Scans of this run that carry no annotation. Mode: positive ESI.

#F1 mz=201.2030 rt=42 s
ms2 <- data.frame(peak_mz = c(109.1039, 107.0890, 97.0967, 95.0867, 88.1139, 86.0993, 83.0902, 81.0760, 71.0872, 69.0708, 68.0584, 67.0557, 57.0579, 55.0567, 44.0510, 43.0549, 41.0411),
  ab = c(0.11, 0.04, 0.04, 0.07, 0.18, 1.00, 0.04, 0.04, 0.09, 0.40, 0.07, 0.27, 0.04, 0.05, 0.05, 0.09, 0.04))

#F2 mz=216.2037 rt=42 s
ms2 <- data.frame(peak_mz = c(198.1035, 167.0842, 121.1094, 109.1025, 107.0905, 97.1036, 95.0881, 93.0707, 91.0548, 83.0864, 81.0722, 79.0564, 71.0505, 69.0708, 67.0557, 57.0717, 55.0557, 54.8962, 53.0410, 44.0174, 43.0567, 41.0402),
  ab = c(0.08, 0.06, 0.08, 0.19, 0.11, 0.16, 0.19, 0.15, 0.08, 0.43, 0.14, 0.11, 0.06, 1.00, 0.19, 0.21, 0.83, 0.04, 0.08, 0.04, 0.22, 0.10))

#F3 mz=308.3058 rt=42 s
ms2 <- data.frame(peak_mz = c(308.3050, 290.2287, 115.0788, 111.0843, 101.0623, 100.1109, 98.0601, 95.0840, 93.0748, 91.0602, 85.1072, 83.0902, 82.0736, 78.9852, 70.0683, 69.0719, 67.0557, 55.0609, 48.0167, 44.0528, 43.0558, 41.0384),
  ab = c(1.00, 0.03, 0.03, 0.03, 0.03, 0.02, 0.05, 0.02, 0.02, 0.03, 0.02, 0.03, 0.02, 0.02, 0.02, 0.07, 0.02, 0.03, 0.02, 0.02, 0.02, 0.02))

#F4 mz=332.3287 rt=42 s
ms2 <- data.frame(peak_mz = c(332.3289, 308.3050, 270.2903, 150.1207, 120.0846, 114.9854, 114.0725, 107.0861, 100.9154, 98.9905, 95.0730, 89.9012, 88.0796, 85.1046, 81.0431, 71.0884, 70.0671, 67.0569, 63.0035, 62.0080, 57.0696, 43.0521),
  ab = c(1.00, 0.54, 0.39, 0.19, 0.06, 0.06, 0.06, 0.06, 0.06, 0.06, 0.06, 0.06, 0.45, 0.06, 0.06, 0.06, 0.13, 0.06, 0.06, 0.06, 0.19, 0.06))

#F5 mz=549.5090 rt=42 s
ms2 <- data.frame(peak_mz = c(549.5129, 239.2457, 237.2284, 163.1619, 149.1356, 141.1700, 137.1333, 135.1214, 125.1010, 123.1205, 121.1063, 111.1258, 109.1054, 98.1116, 97.1022, 95.0881, 85.1046, 83.0864, 81.0747, 71.0896, 67.0569, 57.0707),
  ab = c(1.00, 0.05, 0.06, 0.03, 0.03, 0.03, 0.05, 0.03, 0.03, 0.05, 0.04, 0.03, 0.05, 0.03, 0.03, 0.11, 0.04, 0.04, 0.04, 0.04, 0.04, 0.05))

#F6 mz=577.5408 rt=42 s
ms2 <- data.frame(peak_mz = c(577.5377, 549.5063, 267.2697, 265.2585, 239.2523, 237.2284, 135.1198, 123.1298, 111.0769, 109.1054, 99.1234, 97.1022, 96.0911, 95.0854, 85.1033, 83.0877, 81.0696, 71.0860, 69.0743, 67.0557, 57.0696, 41.0393),
  ab = c(1.00, 0.11, 0.03, 0.06, 0.04, 0.03, 0.04, 0.03, 0.02, 0.10, 0.02, 0.05, 0.02, 0.07, 0.02, 0.03, 0.08, 0.03, 0.03, 0.03, 0.03, 0.03))

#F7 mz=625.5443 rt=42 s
ms2 <- data.frame(peak_mz = c(625.5428, 577.5513, 393.3113, 341.3147, 339.3003, 269.2331, 265.2654, 203.1836, 149.1356, 135.1214, 131.0859, 123.1220, 121.1032, 119.0918, 117.0714, 109.1054, 107.0905, 105.0713, 95.0895, 91.0548, 81.0722, 69.0708),
  ab = c(1.00, 0.06, 0.02, 0.03, 0.22, 0.02, 0.02, 0.04, 0.02, 0.02, 0.02, 0.02, 0.02, 0.02, 0.02, 0.02, 0.02, 0.02, 0.03, 0.02, 0.03, 0.02))

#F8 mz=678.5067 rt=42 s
ms2 <- data.frame(peak_mz = c(678.4990, 661.4787, 625.5428, 623.5865, 521.4915, 343.2804, 339.3080, 335.2688, 291.2448, 273.2279, 265.2631, 203.1936, 191.1028, 177.1219, 172.1264, 133.0887, 121.1063, 89.0597, 83.0890, 79.0302),
  ab = c(0.11, 0.12, 1.00, 0.03, 0.05, 0.03, 0.14, 0.05, 0.05, 0.03, 0.03, 0.03, 0.03, 0.03, 0.03, 0.09, 0.05, 0.07, 0.03, 0.03))

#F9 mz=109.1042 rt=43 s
ms2 <- data.frame(peak_mz = c(94.0290, 92.0553, 82.0495, 79.0577, 76.0663, 73.0702, 72.8817, 69.0614, 68.0514, 67.0534, 65.0433, 60.0179, 58.0141, 54.0798, 53.0236, 52.9040, 49.0378, 47.0362, 46.0697, 41.9227, 41.0411, 40.9250),
  ab = c(0.33, 1.00, 0.33, 0.67, 0.33, 0.29, 0.29, 0.29, 0.29, 0.67, 0.67, 0.29, 0.29, 0.29, 0.29, 0.29, 0.33, 0.29, 0.29, 0.29, 0.29, 0.29))

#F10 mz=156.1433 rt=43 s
ms2 <- data.frame(peak_mz = c(129.0600, 128.0514, 103.9421, 103.0428, 102.0480, 95.0497, 93.0477, 86.0628, 83.0544, 78.0513, 70.0389, 69.0486, 58.0655, 57.0707, 55.0546, 53.0267, 44.0510, 43.0291, 42.0201, 41.9063, 41.0420, 40.9070),
  ab = c(0.14, 0.06, 0.03, 0.03, 0.08, 0.03, 0.03, 0.03, 0.03, 0.03, 0.03, 0.03, 1.00, 0.03, 0.06, 0.03, 0.08, 0.08, 0.03, 0.03, 0.06, 0.03))

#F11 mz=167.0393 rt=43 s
ms2 <- data.frame(peak_mz = c(149.0292, 120.0461, 116.0624, 109.0173, 107.0440, 105.0756, 94.0753, 93.0287, 92.0512, 91.0642, 81.0734, 80.0316, 79.0552, 67.0546, 66.0411, 65.0422, 59.0506, 58.0709, 54.0271, 53.0380, 45.0339, 43.0208),
  ab = c(1.00, 1.00, 0.50, 0.50, 0.50, 0.50, 1.00, 0.50, 1.00, 0.50, 0.50, 0.50, 0.50, 0.50, 0.50, 0.50, 1.00, 0.50, 0.50, 0.50, 1.00, 1.00))

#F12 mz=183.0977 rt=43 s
ms2 <- data.frame(peak_mz = c(183.0987, 142.0564, 126.0317, 124.0861, 119.9922, 119.0412, 115.0562, 105.8796, 105.0382, 98.9864, 95.0155, 91.0548, 85.0683, 82.0558, 80.9748, 71.0481, 70.0377, 69.0731, 67.0350, 55.0567, 45.0368, 43.0189),
  ab = c(1.00, 0.04, 0.04, 0.04, 0.04, 0.04, 0.13, 0.04, 0.04, 0.50, 0.04, 0.08, 0.04, 0.04, 0.21, 0.04, 0.04, 0.04, 0.04, 0.04, 0.04, 0.04))

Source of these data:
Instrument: ABI Sciex 6600 TripleTOF
Preparation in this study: Cells extracted with acetonitrile:methanol:water 2:2:1 with labeled internal standards, homogenized, sonicated, dried, reconstituted in 50% acetonitrile; HILIC (BEH Amide) UPLC with TripleTOF 6600 IDA, positive mode.
Run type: pooled QC
This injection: material: Breast cancer cells; sample source: MCF-7 cell; chromatography: Reversed phase; ACQUITY UPLC BEH Amide (100 x 2.1mm,1.7um); treatment: quality control
Project: Untargeted metabolomic profile in control and YEATS4 knockdown MCF-7 cells
Repository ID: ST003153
